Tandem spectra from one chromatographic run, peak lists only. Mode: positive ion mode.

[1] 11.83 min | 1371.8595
• [1012.500:5]
• [945.562:7]
• [944.565:5]
• [877.578:25]
• [877.518:7]
• [876.582:30]
• [876.531:27]
• [876.434:8]
• [810.588:15]
• [810.528:7]
• [809.590:44]
• [809.480:10]
• [808.590:100]
• [808.431:7]
• [784.562:5]
• [783.561:6]
• [782.532:10]
• [749.512:10]

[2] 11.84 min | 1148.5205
• [1082.562:3]
• [1012.544:5]
• [944.539:6]
• [877.572:19]
• [876.581:39]
• [876.374:4]
• [810.594:8]
• [810.373:3]
• [809.577:42]
• [809.495:9]
• [809.437:5]
• [808.582:100]
• [808.425:6]
• [782.575:3]
• [749.520:8]
• [749.460:3]
• [158.962:4]

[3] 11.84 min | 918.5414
• [808.568:10]
• [784.595:8]
• [784.556:9]
• [783.578:51]
• [783.461:10]
• [782.566:100]
• [782.473:14]
• [782.354:10]
• [780.549:8]
• [724.502:22]
• [723.497:46]
• [625.508:9]
• [600.504:12]
• [599.507:34]
• [599.441:9]
• [577.504:12]
• [164.994:12]
• [146.982:52]

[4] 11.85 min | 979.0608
• [945.561:6]
• [877.561:10]
• [876.573:19]
• [876.514:10]
• [810.583:16]
• [810.521:8]
• [809.579:51]
• [809.493:7]
• [808.582:100]
• [808.475:12]
• [783.576:5]
• [782.579:5]
• [782.539:5]
• [750.521:8]
• [749.481:7]
• [749.425:7]
• [625.511:5]
• [146.986:13]

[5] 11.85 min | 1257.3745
• [878.579:8]
• [877.566:8]
• [876.563:25]
• [850.555:16]
• [850.485:8]
• [810.594:10]
• [810.549:7]
• [809.593:48]
• [809.469:10]
• [808.585:100]
• [808.370:8]
• [784.567:8]
• [783.582:22]
• [783.489:8]
• [782.583:44]
• [780.566:9]
• [749.503:9]
• [146.976:7]

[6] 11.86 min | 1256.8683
• [877.583:4]
• [876.580:14]
• [811.622:8]
• [810.573:14]
• [810.510:5]
• [809.585:38]
• [809.377:8]
• [808.585:100]
• [787.677:5]
• [783.574:10]
• [782.566:48]
• [780.546:12]
• [780.259:5]
• [778.518:6]
• [750.482:6]
• [723.492:4]
• [723.422:4]
• [603.514:5]

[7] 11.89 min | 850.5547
• [784.594:9]
• [784.540:7]
• [783.563:32]
• [782.568:94]
• [781.543:7]
• [780.524:7]
• [724.487:15]
• [723.498:41]
• [723.405:10]
• [722.485:7]
• [664.526:11]
• [600.510:32]
• [599.500:70]
• [597.482:8]
• [578.522:10]
• [577.518:29]
• [164.992:16]
• [146.983:100]

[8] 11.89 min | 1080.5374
• [876.577:7]
• [810.578:17]
• [809.587:46]
• [809.478:5]
• [808.581:100]
• [808.419:6]
• [751.515:3]
• [750.507:11]
• [749.510:18]
• [626.504:6]
• [625.510:12]
• [625.469:5]
• [603.538:3]
• [146.985:9]
• [146.965:3]

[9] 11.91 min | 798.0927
• [796.577:17]
• [787.590:6]
• [786.597:16]
• [783.563:10]
• [782.569:19]
• [750.535:5]
• [749.518:17]
• [738.504:5]
• [737.474:7]
• [724.500:5]
• [723.482:11]
• [626.507:6]
• [625.515:14]
• [603.531:7]
• [599.505:6]
• [185.076:6]
• [184.074:100]
• [146.982:30]

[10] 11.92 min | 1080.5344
• [945.542:4]
• [944.557:10]
• [878.594:4]
• [877.578:19]
• [876.556:23]
• [810.592:13]
• [809.585:54]
• [808.582:100]
• [808.412:4]
• [750.479:3]
• [749.497:6]

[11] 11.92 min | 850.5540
• [784.576:9]
• [784.542:9]
• [783.566:42]
• [782.561:75]
• [780.548:9]
• [724.497:16]
• [723.488:45]
• [723.335:7]
• [664.542:8]
• [601.499:8]
• [600.502:26]
• [599.502:42]
• [597.487:5]
• [578.510:11]
• [577.519:22]
• [184.077:7]
• [164.990:10]
• [146.984:100]

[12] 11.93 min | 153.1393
• [153.139:100]
• [125.112:17]
• [121.078:3]
• [111.085:4]
• [98.091:4]
• [96.084:4]
• [96.070:4]

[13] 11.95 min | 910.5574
• [908.465:5]
• [877.571:7]
• [876.569:16]
• [811.590:8]
• [810.602:12]
• [810.564:9]
• [809.586:58]
• [809.498:8]
• [808.584:100]
• [808.410:11]
• [750.515:8]
• [749.494:18]
• [626.534:7]
• [625.516:17]
• [498.904:7]
• [431.094:5]
• [146.980:17]
• [146.953:8]

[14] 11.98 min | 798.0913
• [796.587:20]
• [796.474:5]
• [787.602:13]
• [786.587:17]
• [783.558:13]
• [782.562:25]
• [750.517:10]
• [749.511:20]
• [738.498:6]
• [737.486:9]
• [723.489:10]
• [626.511:5]
• [625.513:17]
• [613.509:8]
• [599.502:8]
• [185.075:8]
• [184.075:100]
• [146.983:35]

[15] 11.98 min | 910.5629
• [876.576:11]
• [876.534:13]
• [846.617:6]
• [811.602:11]
• [810.599:12]
• [809.580:64]
• [808.583:100]
• [808.443:13]
• [782.564:11]
• [750.497:6]
• [749.521:21]
• [626.524:10]
• [625.506:14]
• [625.466:6]
• [604.527:6]
• [362.937:7]
• [226.959:10]
• [146.983:11]

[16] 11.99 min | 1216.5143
• [876.568:13]
• [835.604:8]
• [835.537:4]
• [834.592:12]
• [832.605:4]
• [832.559:4]
• [832.524:4]
• [810.588:15]
• [809.583:44]
• [808.581:100]
• [806.577:3]
• [782.568:7]
• [775.524:4]
• [750.515:11]
• [750.467:6]
• [749.506:15]
• [625.518:7]
• [146.979:10]

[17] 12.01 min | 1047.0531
• [944.471:5]
• [877.578:15]
• [876.571:22]
• [876.494:13]
• [850.546:5]
• [847.596:4]
• [810.577:16]
• [809.590:49]
• [809.339:5]
• [808.582:100]
• [808.306:5]
• [782.556:6]
• [750.498:9]
• [749.503:7]
• [263.161:4]

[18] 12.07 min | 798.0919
• [796.582:11]
• [787.615:7]
• [787.563:4]
• [786.590:11]
• [783.564:6]
• [782.555:17]
• [750.504:4]
• [749.508:11]
• [738.495:6]
• [737.511:6]
• [723.470:4]
• [626.510:6]
• [625.513:10]
• [613.513:4]
• [599.505:6]
• [185.077:5]
• [184.073:100]
• [146.985:31]

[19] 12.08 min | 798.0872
• [796.576:14]
• [787.596:8]
• [786.596:11]
• [784.573:5]
• [783.567:7]
• [782.558:19]
• [750.497:8]
• [749.505:13]
• [737.504:7]
• [724.484:5]
• [723.482:7]
• [626.516:7]
• [625.504:14]
• [603.531:5]
• [599.505:5]
• [185.076:8]
• [184.073:100]
• [146.982:28]

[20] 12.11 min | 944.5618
• [810.592:12]
• [810.523:4]
• [809.588:48]
• [809.459:4]
• [808.584:100]
• [751.519:7]
• [750.513:20]
• [749.500:42]
• [627.515:4]
• [626.522:20]
• [625.515:33]
• [604.535:5]
• [603.535:10]
• [164.994:4]
• [146.983:47]

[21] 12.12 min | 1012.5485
• [876.584:5]
• [811.609:3]
• [810.588:10]
• [809.584:45]
• [809.481:5]
• [808.583:100]
• [750.503:13]
• [749.510:24]
• [626.518:11]
• [625.511:14]
• [604.516:3]
• [603.536:4]
• [146.984:18]

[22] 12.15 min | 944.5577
• [810.584:11]
• [810.514:4]
• [809.586:39]
• [808.585:100]
• [808.411:5]
• [751.507:4]
• [750.509:24]
• [750.397:4]
• [749.509:36]
• [626.516:17]
• [625.521:36]
• [604.529:3]
• [603.534:10]
• [465.238:3]
• [146.984:40]

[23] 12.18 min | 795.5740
• [787.605:7]
• [786.602:22]
• [783.571:15]
• [782.567:33]
• [750.513:10]
• [749.508:24]
• [738.517:5]
• [737.504:8]
• [724.490:5]
• [723.488:11]
• [626.520:7]
• [625.513:17]
• [613.515:5]
• [603.533:5]
• [599.498:7]
• [185.076:6]
• [184.074:100]
• [146.983:31]

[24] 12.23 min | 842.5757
• [811.587:3]
• [810.579:12]
• [809.582:46]
• [808.581:100]
• [782.558:5]
• [751.520:4]
• [750.513:10]
• [749.507:23]
• [626.510:6]
• [625.512:17]
• [603.528:3]
• [498.900:3]
• [430.910:7]
• [362.921:6]
• [336.929:4]
• [226.948:10]
• [184.075:6]
• [146.983:12]

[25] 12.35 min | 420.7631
• [375.218:9]
• [353.180:21]
• [337.165:18]
• [336.169:17]
• [335.164:100]
• [334.165:15]
• [333.154:27]
• [331.134:8]
• [255.068:10]
• [240.097:8]
• [225.045:10]
• [203.023:11]
• [189.007:20]
• [184.075:42]
• [181.026:8]
• [174.991:13]
• [163.017:47]
• [125.002:25]

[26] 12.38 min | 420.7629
• [375.221:9]
• [353.167:15]
• [351.162:13]
• [337.168:13]
• [336.170:16]
• [335.166:100]
• [334.174:17]
• [333.151:28]
• [331.138:8]
• [255.064:8]
• [189.005:16]
• [185.011:10]
• [184.073:40]
• [181.030:19]
• [174.995:8]
• [169.018:7]
• [163.017:40]
• [124.999:22]

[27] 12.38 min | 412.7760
• [360.220:7]
• [359.244:13]
• [356.217:4]
• [355.213:15]
• [341.226:7]
• [339.202:4]
• [338.207:29]
• [337.203:100]
• [337.131:4]
• [320.200:4]
• [319.193:26]
• [184.076:6]
• [181.026:6]
• [163.017:13]
• [143.013:3]
• [125.001:8]

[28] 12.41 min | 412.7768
• [360.214:4]
• [359.242:6]
• [355.211:13]
• [341.235:6]
• [338.206:17]
• [337.203:100]
• [319.193:16]
• [184.071:8]
• [163.017:12]
• [125.004:6]

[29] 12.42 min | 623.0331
• [623.036:100]
• [559.013:8]
• [558.016:38]
• [541.002:20]
• [540.005:95]
• [477.989:50]
• [476.000:26]
• [455.981:17]
• [415.970:14]
• [413.975:15]
• [393.970:30]
• [373.970:9]
• [351.959:11]
• [331.955:19]
• [329.963:12]
• [292.927:8]
• [291.936:8]
• [289.946:9]

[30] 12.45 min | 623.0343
• [623.032:94]
• [558.016:32]
• [541.008:8]
• [540.007:100]
• [477.990:33]
• [475.995:25]
• [457.983:6]
• [455.985:22]
• [416.956:7]
• [415.976:15]
• [413.977:16]
• [393.968:20]
• [351.957:9]
• [331.959:14]
• [290.932:6]
• [289.937:8]
• [287.949:8]
• [204.977:6]

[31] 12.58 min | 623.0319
• [623.031:88]
• [559.015:6]
• [558.016:36]
• [541.011:14]
• [540.008:100]
• [477.991:35]
• [475.994:24]
• [457.980:7]
• [455.987:20]
• [415.976:12]
• [413.974:12]
• [393.971:22]
• [353.955:7]
• [351.962:7]
• [333.949:6]
• [331.956:11]
• [290.924:5]
• [289.939:5]

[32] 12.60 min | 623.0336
• [623.032:99]
• [558.020:33]
• [541.015:12]
• [540.007:100]
• [477.990:40]
• [475.994:23]
• [457.992:6]
• [455.986:22]
• [415.974:15]
• [413.972:16]
• [395.964:7]
• [393.969:22]
• [353.956:6]
• [351.961:11]
• [333.949:6]
• [331.951:15]
• [289.944:8]
• [287.947:7]

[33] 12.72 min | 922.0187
• [922.023:86]
• [688.929:5]
• [644.003:9]
• [622.031:9]
• [576.442:5]
• [319.120:4]
• [303.179:6]
• [303.114:8]
• [302.141:18]
• [301.141:100]
• [301.085:6]
• [301.055:6]
• [172.069:4]

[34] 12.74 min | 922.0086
• [922.011:100]
• [789.968:9]
• [629.876:4]
• [622.051:7]
• [567.435:4]
• [547.405:6]
• [302.141:8]
• [301.133:45]

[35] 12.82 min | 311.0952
• [280.076:19]
• [280.041:5]
• [279.073:100]
• [277.085:5]
• [265.053:6]
• [264.050:9]
• [210.029:5]
• [198.998:5]
• [195.986:5]
• [173.951:5]
• [167.976:4]
• [155.972:5]
• [150.982:5]
• [149.026:13]
• [122.067:4]

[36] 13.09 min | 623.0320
• [623.032:94]
• [558.016:31]
• [541.013:11]
• [540.006:100]
• [478.987:5]
• [477.989:35]
• [475.995:24]
• [457.983:6]
• [455.986:21]
• [415.973:12]
• [413.975:14]
• [393.970:22]
• [373.964:5]
• [351.961:10]
• [333.952:5]
• [331.958:13]
• [291.939:6]
• [289.943:6]

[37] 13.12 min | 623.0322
• [623.033:100]
• [558.017:36]
• [541.008:13]
• [540.005:91]
• [478.981:5]
• [477.989:37]
• [475.993:21]
• [457.979:6]
• [455.988:17]
• [415.972:14]
• [413.974:15]
• [393.970:21]
• [391.966:5]
• [373.962:6]
• [351.961:7]
• [331.955:11]
• [289.945:6]
• [287.948:4]

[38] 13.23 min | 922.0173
• [922.016:100]
• [626.999:3]
• [333.216:3]
• [302.150:4]
• [301.141:40]
• [301.107:9]
• [301.074:4]

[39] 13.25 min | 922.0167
• [922.016:100]
• [817.684:3]
• [677.948:3]
• [644.014:4]
• [622.034:3]
• [600.015:3]
• [453.931:3]
• [355.192:3]
• [339.934:3]
• [302.141:3]
• [301.138:12]

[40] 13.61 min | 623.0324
• [623.031:98]
• [558.018:32]
• [541.010:13]
• [540.005:100]
• [478.983:5]
• [477.990:40]
• [475.994:19]
• [457.985:7]
• [455.985:20]
• [415.972:13]
• [413.979:14]
• [395.970:5]
• [393.972:20]
• [351.960:8]
• [333.946:5]
• [331.953:10]
• [289.944:7]
• [287.947:5]

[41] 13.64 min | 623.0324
• [623.032:96]
• [559.023:6]
• [558.017:32]
• [541.007:12]
• [540.005:100]
• [478.993:5]
• [477.988:40]
• [475.995:21]
• [457.986:7]
• [455.988:20]
• [415.973:16]
• [413.975:12]
• [393.972:25]
• [373.967:6]
• [353.955:6]
• [351.959:9]
• [331.954:14]
• [289.945:7]

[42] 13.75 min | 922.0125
• [922.013:100]
• [790.999:3]
• [789.974:3]
• [677.955:3]
• [623.033:2]
• [482.792:3]
• [301.139:12]
• [301.077:4]
• [243.209:2]
• [175.037:3]

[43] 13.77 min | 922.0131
• [922.013:100]
• [790.002:7]
• [677.978:5]
• [644.028:3]
• [604.791:4]
• [302.149:6]
• [301.139:21]

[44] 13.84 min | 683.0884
• [623.015:20]
• [622.035:100]
• [621.932:8]
• [558.041:9]
• [542.020:4]
• [540.005:13]
• [477.986:5]
• [457.974:5]
• [359.031:6]
• [355.081:5]
• [351.969:4]
• [322.909:6]
• [311.197:5]
• [227.034:6]
• [225.046:5]

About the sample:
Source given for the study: animalia
Instrument: maXis
Preparation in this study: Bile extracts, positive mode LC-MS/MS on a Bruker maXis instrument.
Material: bile
Method: positive mode LC-MS/MS, maXis
Dataset: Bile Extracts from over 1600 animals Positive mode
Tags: Bile Acids, Animals, Bile Salts
